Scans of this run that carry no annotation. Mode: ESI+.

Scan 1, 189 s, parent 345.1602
185.1635 [13%] | 208.1135 [17%] | 212.0497 [14%] | 224.1123 [10%] | 242.0610 [22%] | 243.0689 [35%] | 244.0857 [9%] | 256.0752 [13%] | 282.0893 [18%] | 283.0792 [12%] | 283.1068 [12%] | 300.1022 [17%] | 327.0738 [23%] | 345.1613 [100%]

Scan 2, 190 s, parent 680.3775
129.1049 [20%] | 141.1042 [28%] | 148.0589 [25%] | 169.1015 [29%] | 171.1174 [20%] | 183.1117 [69%] | 282.1807 [33%] | 297.1969 [20%] | 316.1100 [23%] | 316.1477 [70%] | 317.1639 [17%] | 396.2710 [36%] | 622.0325 [100%] | 624.3704 [18%]

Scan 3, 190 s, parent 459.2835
104.1102 [6%] | 184.0763 [11%] | 185.1693 [7%] | 197.1349 [5%] | 239.0830 [5%] | 322.2321 [8%] | 340.2622 [39%] | 341.2689 [8%] | 382.2414 [5%] | 385.2587 [5%] | 402.2546 [8%] | 441.2735 [22%] | 442.2974 [6%] | 459.2823 [100%]

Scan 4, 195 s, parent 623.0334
289.9440 [7%] | 331.9538 [11%] | 351.9572 [8%] | 393.9683 [23%] | 413.9734 [13%] | 415.9707 [13%] | 455.9885 [17%] | 475.9912 [23%] | 477.9889 [35%] | 478.9849 [6%] | 540.0063 [100%] | 541.0087 [12%] | 558.0175 [37%] | 623.0318 [99%]

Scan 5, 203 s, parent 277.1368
102.0418 [24%] | 103.0457 [8%] | 117.0708 [7%] | 121.0269 [5%] | 132.0840 [6%] | 143.0986 [5%] | 149.0303 [7%] | 178.0465 [5%] | 191.0581 [7%] | 191.0943 [7%] | 221.0618 [8%] | 221.1123 [19%] | 233.1133 [7%] | 277.1344 [100%]

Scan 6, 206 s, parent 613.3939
155.0676 [12%] | 155.0852 [22%] | 189.1235 [13%] | 199.1775 [29%] | 215.1424 [14%] | 221.0965 [9%] | 227.1768 [36%] | 229.1835 [10%] | 286.1752 [100%] | 287.1833 [22%] | 328.2225 [7%] | 387.2260 [17%] | 583.3351 [8%] | 595.3812 [13%]

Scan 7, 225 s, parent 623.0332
289.9407 [8%] | 331.9541 [15%] | 351.9583 [10%] | 393.9710 [29%] | 413.9755 [15%] | 415.9729 [16%] | 455.9850 [24%] | 457.9846 [7%] | 475.9937 [26%] | 477.9912 [38%] | 540.0067 [100%] | 541.0109 [15%] | 558.0167 [33%] | 623.0331 [98%]

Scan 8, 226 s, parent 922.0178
142.9349 [3%] | 265.0215 [2%] | 369.1806 [2%] | 389.2278 [2%] | 447.3007 [2%] | 696.3610 [2%] | 734.6468 [2%] | 747.3002 [2%] | 922.0214 [100%]

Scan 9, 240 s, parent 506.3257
183.1174 [18%] | 183.1510 [28%] | 185.1652 [42%] | 187.1451 [21%] | 211.1463 [21%] | 213.1608 [41%] | 227.1749 [15%] | 284.1583 [34%] | 286.1776 [31%] | 302.1725 [15%] | 313.2092 [29%] | 331.2269 [100%] | 504.2566 [13%] | 504.3241 [13%]

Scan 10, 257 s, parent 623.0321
289.9450 [8%] | 331.9536 [11%] | 351.9590 [8%] | 393.9721 [24%] | 413.9757 [15%] | 415.9733 [15%] | 455.9867 [20%] | 457.9818 [6%] | 475.9921 [21%] | 477.9875 [36%] | 540.0062 [100%] | 541.0098 [11%] | 558.0182 [31%] | 623.0328 [97%]

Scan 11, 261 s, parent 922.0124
309.2695 [2%] | 359.1982 [2%] | 414.3011 [5%] | 415.3144 [3%] | 431.2880 [3%] | 432.2987 [3%] | 445.2917 [3%] | 462.2509 [3%] | 554.2393 [3%] | 622.0364 [3%] | 669.7134 [2%] | 671.3560 [3%] | 789.9910 [3%] | 922.0121 [100%]

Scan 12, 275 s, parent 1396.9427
412.2838 [14%] | 413.2861 [4%] | 430.2941 [33%] | 431.2971 [9%] | 432.3019 [2%] | 448.3037 [29%] | 449.3089 [9%] | 450.3109 [2%] | 466.3147 [100%] | 467.3180 [29%] | 468.3216 [4%] | 931.6282 [32%] | 932.6322 [19%] | 933.6374 [6%]

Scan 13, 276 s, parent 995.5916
337.2516 [25%] | 412.2840 [100%] | 413.2870 [28%] | 414.2975 [64%] | 415.3029 [18%] | 430.2942 [72%] | 431.2962 [22%] | 432.3113 [11%] | 448.3044 [31%] | 449.3065 [11%] | 450.3189 [8%] | 466.3150 [30%] | 467.3175 [12%] | 488.3012 [10%]

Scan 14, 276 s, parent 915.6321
319.2411 [6%] | 337.2511 [24%] | 338.2537 [6%] | 412.2823 [100%] | 413.2861 [31%] | 414.2794 [8%] | 414.2921 [8%] | 430.2928 [78%] | 431.2991 [21%] | 448.3040 [34%] | 449.3092 [11%] | 466.2638 [7%] | 466.3138 [19%] | 467.3175 [6%]

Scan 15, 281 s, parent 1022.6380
183.0446 [11%] | 339.2664 [7%] | 396.2885 [27%] | 397.2916 [7%] | 430.2947 [8%] | 521.3024 [100%] | 522.3062 [33%] | 523.3064 [9%] | 539.3153 [57%] | 540.3167 [17%] | 541.3145 [6%] | 557.3238 [72%] | 558.3263 [23%] | 559.3256 [8%]

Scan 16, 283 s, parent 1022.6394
183.0432 [10%] | 339.2657 [8%] | 396.2870 [26%] | 397.2910 [8%] | 414.3013 [4%] | 521.3039 [100%] | 522.3066 [32%] | 523.3090 [8%] | 539.3134 [48%] | 540.3162 [16%] | 541.3123 [5%] | 557.3243 [72%] | 558.3263 [23%] | 559.3261 [7%]

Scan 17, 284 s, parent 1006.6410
183.0444 [10%] | 339.2659 [10%] | 396.2871 [31%] | 397.2924 [8%] | 414.3006 [8%] | 521.3021 [100%] | 522.3058 [32%] | 523.3079 [9%] | 539.3128 [43%] | 540.3152 [14%] | 541.3207 [4%] | 557.3234 [51%] | 558.3275 [18%] | 559.3259 [4%]

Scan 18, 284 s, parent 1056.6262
183.0441 [12%] | 339.2667 [10%] | 396.2883 [30%] | 397.2918 [8%] | 414.2971 [5%] | 464.2809 [5%] | 521.3027 [100%] | 522.3049 [33%] | 523.3033 [9%] | 539.3134 [55%] | 540.3177 [16%] | 557.3225 [63%] | 558.3285 [19%] | 559.3257 [6%]

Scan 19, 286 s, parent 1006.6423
183.0444 [11%] | 339.2660 [11%] | 396.2873 [31%] | 397.2918 [9%] | 414.2988 [8%] | 415.3008 [4%] | 521.3025 [100%] | 522.3066 [31%] | 523.3044 [10%] | 539.3135 [41%] | 540.3173 [14%] | 557.3235 [49%] | 558.3278 [16%] | 559.3279 [5%]

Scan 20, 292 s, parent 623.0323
204.9749 [6%] | 289.9440 [8%] | 331.9510 [12%] | 351.9604 [8%] | 393.9712 [25%] | 413.9747 [15%] | 415.9703 [16%] | 455.9854 [20%] | 475.9912 [22%] | 477.9894 [43%] | 540.0062 [100%] | 541.0070 [13%] | 558.0141 [33%] | 623.0328 [99%]

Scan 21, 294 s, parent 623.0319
289.9426 [7%] | 331.9551 [13%] | 351.9611 [7%] | 393.9706 [19%] | 413.9773 [12%] | 415.9711 [13%] | 455.9863 [17%] | 457.9808 [6%] | 475.9940 [19%] | 477.9891 [37%] | 540.0050 [91%] | 541.0126 [11%] | 558.0144 [29%] | 623.0337 [100%]

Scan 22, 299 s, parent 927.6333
321.2576 [6%] | 337.2522 [7%] | 339.2676 [14%] | 355.2668 [10%] | 412.2822 [32%] | 413.2825 [9%] | 414.2985 [8%] | 430.2919 [32%] | 431.2966 [9%] | 444.3100 [100%] | 445.3144 [22%] | 448.3039 [18%] | 462.3190 [27%] | 480.3317 [21%]

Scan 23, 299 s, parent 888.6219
321.2613 [6%] | 339.2673 [14%] | 373.2662 [7%] | 412.2799 [10%] | 426.2917 [6%] | 430.2617 [6%] | 430.3006 [10%] | 431.2882 [6%] | 444.3089 [100%] | 445.3105 [23%] | 462.3240 [19%] | 463.3195 [9%] | 480.2700 [6%] | 480.3295 [21%]

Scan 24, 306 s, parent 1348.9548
414.2981 [36%] | 415.3014 [10%] | 416.3040 [2%] | 432.3087 [39%] | 433.3121 [11%] | 434.3150 [2%] | 450.3191 [100%] | 451.3225 [36%] | 452.3263 [6%] | 899.6365 [27%] | 900.6393 [17%] | 901.6412 [5%] | 902.6428 [1%]

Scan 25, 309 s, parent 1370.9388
414.3004 [9%] | 415.3008 [4%] | 432.3083 [10%] | 450.3186 [34%] | 451.3235 [15%] | 472.3017 [100%] | 473.3060 [28%] | 474.3054 [4%] | 899.6349 [4%] | 900.6428 [5%] | 921.6194 [32%] | 922.6237 [20%] | 923.6223 [6%] | 937.5892 [5%]

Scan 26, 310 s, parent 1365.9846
414.2974 [20%] | 415.3022 [6%] | 432.3091 [23%] | 433.3133 [6%] | 450.3192 [100%] | 451.3225 [28%] | 452.3257 [6%] | 472.3017 [45%] | 473.3052 [5%] | 899.6345 [20%] | 900.6426 [11%] | 921.6179 [14%] | 922.6237 [4%] | 937.5856 [7%]

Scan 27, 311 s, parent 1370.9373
414.2973 [14%] | 415.3022 [6%] | 432.3094 [15%] | 433.3124 [5%] | 450.3196 [47%] | 451.3237 [19%] | 472.3019 [100%] | 473.3036 [31%] | 899.6411 [5%] | 921.6176 [30%] | 922.6240 [18%] | 923.6291 [7%] | 937.5871 [12%] | 938.5893 [8%]

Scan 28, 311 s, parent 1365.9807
414.2998 [20%] | 415.3024 [5%] | 432.3086 [25%] | 433.3132 [7%] | 450.3196 [100%] | 451.3235 [28%] | 452.3239 [5%] | 466.3145 [5%] | 472.3013 [41%] | 899.6395 [14%] | 900.6411 [7%] | 921.6194 [10%] | 937.5870 [14%] | 938.5884 [6%]

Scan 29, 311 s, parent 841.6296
321.2557 [5%] | 339.2662 [15%] | 340.2664 [4%] | 356.2931 [38%] | 357.2942 [10%] | 374.3022 [6%] | 392.3175 [4%] | 414.1870 [2%] | 414.2982 [100%] | 415.3033 [31%] | 416.3029 [5%] | 432.3070 [17%] | 433.3108 [5%] | 450.3185 [9%]

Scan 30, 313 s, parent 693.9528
321.2587 [4%] | 339.2672 [10%] | 340.2737 [4%] | 414.2967 [100%] | 415.3040 [35%] | 416.2989 [5%] | 432.3085 [19%] | 433.3144 [9%] | 450.3266 [7%] | 469.2965 [5%] | 488.2697 [34%] | 489.2754 [9%] | 506.2773 [28%] | 507.2783 [8%]

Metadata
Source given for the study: animalia
Mass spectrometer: maXis
Preparation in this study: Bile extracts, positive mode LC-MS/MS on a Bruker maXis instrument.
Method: positive mode LC-MS/MS, maXis
Material: bile
Project: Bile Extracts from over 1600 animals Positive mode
